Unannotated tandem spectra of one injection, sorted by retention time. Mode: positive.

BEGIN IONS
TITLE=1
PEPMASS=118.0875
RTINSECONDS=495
116.973 10
117.072 4
117.960 3
118.087 100
118.124 13
END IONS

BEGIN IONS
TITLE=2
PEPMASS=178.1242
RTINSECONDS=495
119.053 7
120.051 7
130.982 7
133.971 5
135.925 11
137.922 5
155.973 8
167.025 4
172.970 6
173.941 8
178.123 100
END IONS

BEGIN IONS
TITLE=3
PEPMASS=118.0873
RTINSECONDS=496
76.935 6
114.984 2
118.088 100
END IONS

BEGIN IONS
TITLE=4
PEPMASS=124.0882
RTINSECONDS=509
90.950 6
100.028 7
115.966 6
124.087 100
END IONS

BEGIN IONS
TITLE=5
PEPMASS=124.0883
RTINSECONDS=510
74.941 8
115.965 3
124.088 100
END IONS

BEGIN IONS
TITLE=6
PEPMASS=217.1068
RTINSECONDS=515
80.948 12
92.945 6
111.077 9
133.931 17
169.952 10
172.090 12
175.177 10
176.943 9
177.020 9
188.165 8
192.968 9
195.049 4
210.885 7
212.939 12
217.105 100
END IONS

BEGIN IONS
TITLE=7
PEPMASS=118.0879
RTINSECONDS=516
76.934 8
85.948 10
94.945 9
112.957 7
118.089 100
END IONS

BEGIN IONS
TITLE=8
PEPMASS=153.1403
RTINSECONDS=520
93.072 11
133.975 8
153.141 100
END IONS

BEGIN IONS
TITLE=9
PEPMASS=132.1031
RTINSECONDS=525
86.098 86
97.012 24
112.023 12
132.104 100
END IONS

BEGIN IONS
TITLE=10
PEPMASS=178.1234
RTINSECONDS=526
91.060 11
118.945 9
119.049 34
155.936 13
162.092 10
164.037 5
178.124 100
END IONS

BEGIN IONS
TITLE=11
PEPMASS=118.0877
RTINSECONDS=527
103.934 13
115.964 8
118.084 100
END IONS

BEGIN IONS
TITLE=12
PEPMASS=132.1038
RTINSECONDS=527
80.003 18
86.098 100
106.016 13
109.021 10
111.024 35
118.970 6
120.028 14
132.102 74
END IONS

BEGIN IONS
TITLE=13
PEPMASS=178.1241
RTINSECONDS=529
118.941 10
119.049 19
153.939 5
165.973 11
178.124 100
END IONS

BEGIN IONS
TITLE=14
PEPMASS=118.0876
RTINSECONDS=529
76.934 13
104.941 6
118.089 100
END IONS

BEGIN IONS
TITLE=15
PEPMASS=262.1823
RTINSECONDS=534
133.975 20
163.109 19
220.927 12
222.978 20
239.883 14
258.058 26
262.184 100
END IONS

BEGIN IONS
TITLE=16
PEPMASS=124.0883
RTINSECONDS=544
81.071 4
124.088 100
END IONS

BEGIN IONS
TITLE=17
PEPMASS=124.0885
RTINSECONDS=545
79.055 4
102.960 3
115.965 14
116.973 3
124.089 100
END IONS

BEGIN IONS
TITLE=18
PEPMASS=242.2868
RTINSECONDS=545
82.946 14
85.098 9
184.897 7
200.002 12
202.998 15
242.283 100
END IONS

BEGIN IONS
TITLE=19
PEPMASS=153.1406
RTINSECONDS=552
112.052 12
133.937 16
153.142 100
END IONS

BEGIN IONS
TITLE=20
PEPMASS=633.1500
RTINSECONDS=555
134.984 5
149.044 4
149.066 5
184.894 6
223.064 7
225.048 3
226.052 4
270.078 3
274.098 7
281.053 5
283.044 6
285.003 4
287.022 5
299.064 8
300.080 4
302.059 3
315.091 4
341.040 3
355.068 11
357.063 9
364.711 4
371.100 9
372.112 9
373.099 25
377.089 3
380.842 5
390.137 4
397.745 4
430.768 4
431.096 6
448.082 4
448.934 5
465.007 4
565.971 3
630.357 4
633.153 100
END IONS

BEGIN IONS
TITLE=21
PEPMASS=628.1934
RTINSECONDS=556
87.042 8
169.067 12
184.893 13
195.093 9
210.012 9
223.064 96
224.067 9
225.048 30
266.997 28
268.988 15
281.052 15
294.952 11
295.109 9
297.081 47
299.064 70
300.060 20
301.060 13
303.024 12
342.874 10
345.202 9
355.072 42
356.074 10
359.041 18
359.074 9
370.811 8
371.104 100
372.106 18
373.039 13
373.101 36
375.071 8
429.096 9
445.125 25
577.119 9
601.343 9
625.035 11
625.387 13
END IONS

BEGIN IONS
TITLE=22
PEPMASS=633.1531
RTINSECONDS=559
223.060 8
289.202 10
297.084 8
298.910 10
342.036 5
354.082 6
355.025 5
357.080 16
371.099 6
372.105 7
373.107 12
374.102 5
403.983 11
405.776 6
409.792 6
426.674 9
430.959 6
445.116 6
447.008 8
473.197 6
487.773 9
497.229 5
503.191 7
513.607 4
522.812 11
565.668 8
581.566 6
585.380 8
597.694 8
597.839 8
602.702 10
615.107 15
629.889 9
630.568 8
631.420 9
633.150 100
END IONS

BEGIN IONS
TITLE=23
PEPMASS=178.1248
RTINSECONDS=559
119.029 3
119.050 21
135.113 5
143.088 5
153.938 4
157.092 7
161.100 5
162.093 6
163.079 5
171.953 11
178.125 100
END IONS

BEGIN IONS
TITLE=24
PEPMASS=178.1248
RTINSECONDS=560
94.903 4
119.051 13
135.927 5
178.125 100
END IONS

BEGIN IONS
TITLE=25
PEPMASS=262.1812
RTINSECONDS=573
80.948 8
96.921 11
116.971 13
185.101 7
198.969 11
243.879 15
262.180 100
END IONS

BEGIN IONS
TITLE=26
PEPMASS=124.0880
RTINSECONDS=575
116.972 6
124.087 100
END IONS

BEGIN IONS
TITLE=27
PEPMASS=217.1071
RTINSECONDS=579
87.070 5
90.983 17
153.943 15
162.976 16
176.941 9
192.973 11
198.119 13
203.955 11
211.922 9
217.106 100
END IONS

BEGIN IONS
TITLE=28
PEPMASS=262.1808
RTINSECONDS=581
80.951 44
88.009 35
160.086 68
220.177 65
230.868 100
230.920 32
239.957 100
255.908 68
END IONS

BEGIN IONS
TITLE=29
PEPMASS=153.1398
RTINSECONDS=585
133.926 11
153.137 100
END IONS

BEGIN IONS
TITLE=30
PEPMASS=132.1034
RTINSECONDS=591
86.098 35
89.004 9
97.014 8
98.010 10
106.945 6
111.022 17
115.965 6
120.031 9
121.964 8
122.965 5
132.103 100
END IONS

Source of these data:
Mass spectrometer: maXis
Run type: pooled QC
Title: CalTech murine model autism study
